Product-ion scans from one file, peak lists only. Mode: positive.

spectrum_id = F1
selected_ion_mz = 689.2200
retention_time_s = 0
#Product m/z  Height
687.039  100

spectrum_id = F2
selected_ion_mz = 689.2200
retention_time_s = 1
#Product m/z  Height
687.667  100

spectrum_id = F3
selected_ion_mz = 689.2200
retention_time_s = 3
#Product m/z  Height
687.604  100

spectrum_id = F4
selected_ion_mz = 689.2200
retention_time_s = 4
#Product m/z  Height
687.591  100

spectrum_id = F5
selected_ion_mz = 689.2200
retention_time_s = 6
#Product m/z  Height
687.671  100

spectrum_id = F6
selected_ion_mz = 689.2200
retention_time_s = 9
#Product m/z  Height
687.690  100

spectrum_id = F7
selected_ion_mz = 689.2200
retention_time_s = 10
#Product m/z  Height
687.518  100

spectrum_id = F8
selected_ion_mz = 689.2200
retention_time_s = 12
#Product m/z  Height
687.582  100

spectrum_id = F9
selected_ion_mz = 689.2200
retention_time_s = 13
#Product m/z  Height
689.211  100
687.650  35

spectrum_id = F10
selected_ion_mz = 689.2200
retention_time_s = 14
#Product m/z  Height
687.672  100

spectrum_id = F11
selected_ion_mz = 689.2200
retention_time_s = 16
#Product m/z  Height
689.359  100
688.541  44
687.742  45

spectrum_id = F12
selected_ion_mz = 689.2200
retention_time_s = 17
#Product m/z  Height
687.657  100

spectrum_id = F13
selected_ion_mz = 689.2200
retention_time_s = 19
#Product m/z  Height
687.577  100

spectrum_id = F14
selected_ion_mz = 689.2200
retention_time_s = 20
#Product m/z  Height
687.627  100

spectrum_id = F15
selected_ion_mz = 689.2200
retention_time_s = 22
#Product m/z  Height
687.586  100

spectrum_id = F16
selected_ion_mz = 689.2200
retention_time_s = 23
#Product m/z  Height
687.643  100

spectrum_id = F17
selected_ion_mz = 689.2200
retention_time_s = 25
#Product m/z  Height
687.665  100

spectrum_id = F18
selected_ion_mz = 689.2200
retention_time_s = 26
#Product m/z  Height
687.681  100

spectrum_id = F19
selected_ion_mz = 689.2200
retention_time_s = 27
#Product m/z  Height
687.522  100

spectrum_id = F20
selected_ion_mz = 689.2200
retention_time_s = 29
#Product m/z  Height
689.623  37
688.899  100
687.787  57

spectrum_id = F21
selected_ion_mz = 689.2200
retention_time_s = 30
#Product m/z  Height
686.566  100

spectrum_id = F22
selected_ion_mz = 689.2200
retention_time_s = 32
#Product m/z  Height
687.564  100

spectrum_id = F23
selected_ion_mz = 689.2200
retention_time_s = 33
#Product m/z  Height
687.579  100

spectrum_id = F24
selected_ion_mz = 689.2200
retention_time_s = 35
#Product m/z  Height
687.697  100

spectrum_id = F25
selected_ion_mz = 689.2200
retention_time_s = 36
#Product m/z  Height
687.713  100

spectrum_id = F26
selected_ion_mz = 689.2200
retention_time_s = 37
#Product m/z  Height
687.701  100

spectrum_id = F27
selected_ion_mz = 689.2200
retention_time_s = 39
#Product m/z  Height
687.686  100

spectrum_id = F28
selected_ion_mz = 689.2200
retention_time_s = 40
#Product m/z  Height
687.684  100

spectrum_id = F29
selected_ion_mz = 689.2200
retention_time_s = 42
#Product m/z  Height
687.553  100

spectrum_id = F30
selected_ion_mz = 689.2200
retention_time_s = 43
#Product m/z  Height
689.675  100
688.833  100
687.724  30

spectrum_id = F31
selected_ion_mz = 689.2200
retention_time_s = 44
#Product m/z  Height
687.687  100

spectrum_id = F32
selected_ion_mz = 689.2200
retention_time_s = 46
#Product m/z  Height
689.444  81
688.912  100
687.738  22

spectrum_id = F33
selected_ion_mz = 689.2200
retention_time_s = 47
#Product m/z  Height
672.011  7
671.076  21
669.842  13
653.784  5
652.844  13
651.820  13
642.894  6
630.275  26
629.196  100
615.942  9
614.910  8
613.883  10
598.941  9
578.067  7
569.170  10
559.812  5
555.870  10
543.065  7
541.927  7
540.914  6
528.142  17
527.171  99
510.208  14
509.176  77
467.138  10
365.099  29
348.140  6
347.046  35

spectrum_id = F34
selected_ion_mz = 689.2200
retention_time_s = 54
#Product m/z  Height
671.913  5
670.982  13
669.830  5
653.836  4
652.907  6
651.830  6
630.141  27
629.163  87
615.849  8
614.877  4
613.842  6
599.927  5
598.912  5
578.024  7
569.169  7
559.879  4
555.899  5
543.060  4
541.926  4
540.995  4
528.237  17
527.181  100
510.205  15
509.160  81
467.128  8
365.046  31
348.048  4
347.037  34

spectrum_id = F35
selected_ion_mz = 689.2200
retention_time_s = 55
#Product m/z  Height
672.153  7
671.084  14
669.965  6
653.866  5
652.841  4
651.805  7
643.960  3
630.274  23
629.219  81
615.890  4
614.998  4
613.954  6
598.973  4
577.867  5
570.120  4
569.190  6
559.947  3
555.837  6
541.998  4
528.212  22
527.126  100
510.147  16
509.184  79
467.165  7
366.194  4
365.090  26
348.158  5
347.038  30

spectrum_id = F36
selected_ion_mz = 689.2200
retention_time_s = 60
#Product m/z  Height
671.760  5
671.005  17
669.891  6
653.912  6
652.881  7
651.882  8
642.860  5
630.164  29
629.193  86
615.954  6
614.857  6
613.871  8
599.949  5
598.910  9
597.909  5
578.013  7
569.172  10
559.816  5
555.879  6
541.914  5
540.988  5
528.232  16
527.142  100
510.156  12
509.158  80
467.217  8
365.080  28
347.054  36

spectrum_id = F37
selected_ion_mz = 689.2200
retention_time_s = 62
#Product m/z  Height
672.042  8
671.022  20
669.911  12
652.865  9
651.829  11
643.843  6
642.849  9
641.868  6
630.228  27
629.199  87
615.862  7
614.869  7
613.904  8
598.901  9
597.877  10
569.242  8
559.866  7
556.950  6
555.923  8
541.968  7
540.949  9
528.265  16
527.189  100
510.269  14
509.139  73
467.195  9
365.086  29
347.052  31

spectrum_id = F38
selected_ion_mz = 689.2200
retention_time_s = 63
#Product m/z  Height
671.131  15
669.607  5
653.964  4
652.850  6
651.815  6
642.909  5
631.308  5
630.195  22
629.241  86
615.859  4
614.968  5
613.962  6
598.960  5
577.913  6
569.168  8
561.875  4
559.891  4
555.946  6
542.982  4
541.113  4
528.155  16
527.188  100
510.119  15
509.155  75
467.145  8
365.106  23
348.146  4
347.049  32

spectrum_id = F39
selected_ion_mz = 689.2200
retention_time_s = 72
#Product m/z  Height
672.185  7
671.182  18
669.722  6
653.914  5
652.880  5
651.953  6
644.010  5
642.923  8
630.140  26
629.203  84
620.876  5
613.861  6
599.967  6
598.900  12
597.877  6
577.974  5
569.226  7
557.015  5
543.116  5
542.025  6
540.990  8
528.247  17
527.167  100
510.243  16
509.169  76
467.210  8
365.096  30
347.055  31

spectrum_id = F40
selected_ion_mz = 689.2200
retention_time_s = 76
#Product m/z  Height
671.932  5
671.072  17
669.887  7
653.906  4
652.984  6
651.865  6
643.892  5
642.883  4
630.238  23
629.187  83
613.930  5
599.876  4
598.938  9
597.942  4
578.010  5
569.152  7
561.876  4
559.838  4
542.055  4
540.920  5
528.272  17
527.147  100
510.087  14
509.121  72
467.162  8
365.063  25
348.141  4
347.173  36

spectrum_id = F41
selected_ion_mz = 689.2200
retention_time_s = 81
#Product m/z  Height
672.140  8
671.134  21
669.902  8
653.963  6
652.912  4
651.905  5
643.953  5
641.989  4
630.230  27
629.200  88
614.951  4
613.932  4
598.971  9
597.939  4
577.997  7
575.955  4
569.204  7
543.118  8
541.995  6
540.946  7
528.131  18
527.145  100
510.225  14
509.162  79
467.111  7
365.074  29
348.162  4
347.040  37

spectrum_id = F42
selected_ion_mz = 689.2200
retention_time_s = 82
#Product m/z  Height
671.875  8
671.076  16
669.794  8
653.936  3
651.969  4
643.851  4
642.933  3
630.031  29
629.162  80
614.010  4
599.912  3
598.970  7
597.941  4
577.937  5
569.197  7
559.753  4
543.151  4
542.104  4
540.949  5
528.167  16
527.174  100
510.142  14
509.120  79
467.213  8
366.122  4
365.175  26
348.172  3
347.159  36

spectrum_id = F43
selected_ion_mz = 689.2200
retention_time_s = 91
#Product m/z  Height
672.349  5
671.664  7
670.944  16
669.851  9
652.964  4
651.970  5
643.939  4
642.902  5
630.211  20
629.148  82
600.096  4
599.078  6
597.988  4
578.023  5
570.136  4
569.149  6
543.010  5
542.006  4
540.956  8
528.129  19
527.136  100
510.253  12
509.150  78
467.091  6
366.139  4
365.124  23
348.150  5
347.023  34

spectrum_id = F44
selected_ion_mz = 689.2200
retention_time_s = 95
#Product m/z  Height
672.189  7
671.176  17
670.004  10
651.848  5
643.902  4
642.917  4
641.840  6
631.011  4
630.168  19
629.186  81
619.805  4
598.918  6
597.938  4
578.049  4
570.150  4
569.219  6
543.095  5
542.066  3
541.008  6
528.249  21
527.184  100
510.145  14
509.137  76
467.244  6
365.086  27
348.171  4
347.043  33
305.154  4

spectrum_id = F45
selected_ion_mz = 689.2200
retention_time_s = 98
#Product m/z  Height
672.236  10
671.205  27
669.997  10
651.948  4
643.874  8
642.894  6
641.853  7
630.076  32
629.147  91
621.838  5
619.861  5
598.990  7
597.993  4
577.942  6
570.341  4
569.144  8
543.016  7
542.070  5
541.117  6
528.266  19
527.148  100
510.156  15
509.156  87
467.141  10
366.187  4
365.112  31
348.132  5
347.025  34

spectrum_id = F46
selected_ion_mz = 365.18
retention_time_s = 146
#Product m/z  Height
347.066  29
335.221  5
306.014  6
305.043  100
275.286  4
204.090  4
203.029  56

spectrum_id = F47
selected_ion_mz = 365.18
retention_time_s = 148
#Product m/z  Height
347.116  29
304.989  100
202.925  63

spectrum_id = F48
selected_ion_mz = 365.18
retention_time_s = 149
#Product m/z  Height
347.217  27
335.233  4
306.083  6
305.138  100
274.963  6
203.051  50

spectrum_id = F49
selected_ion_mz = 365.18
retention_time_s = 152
#Product m/z  Height
347.077  12
335.273  4
306.043  12
305.105  100
203.094  70
201.862  7

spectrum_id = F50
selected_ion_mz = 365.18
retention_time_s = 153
#Product m/z  Height
347.118  16
305.147  100
294.860  9
244.959  7
203.953  6
203.088  51
201.911  12
196.818  3

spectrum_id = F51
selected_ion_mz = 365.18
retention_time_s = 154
#Product m/z  Height
347.111  27
305.143  100
204.000  3
203.042  47

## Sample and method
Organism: Mus musculus
Instrument: LTQ FT
Material: mouse embryo tissue
Method: nanoDESI, ion trap MS2
Title: mouse embryo nanoDESI PNAS2013 -- raw Thermo files
Repository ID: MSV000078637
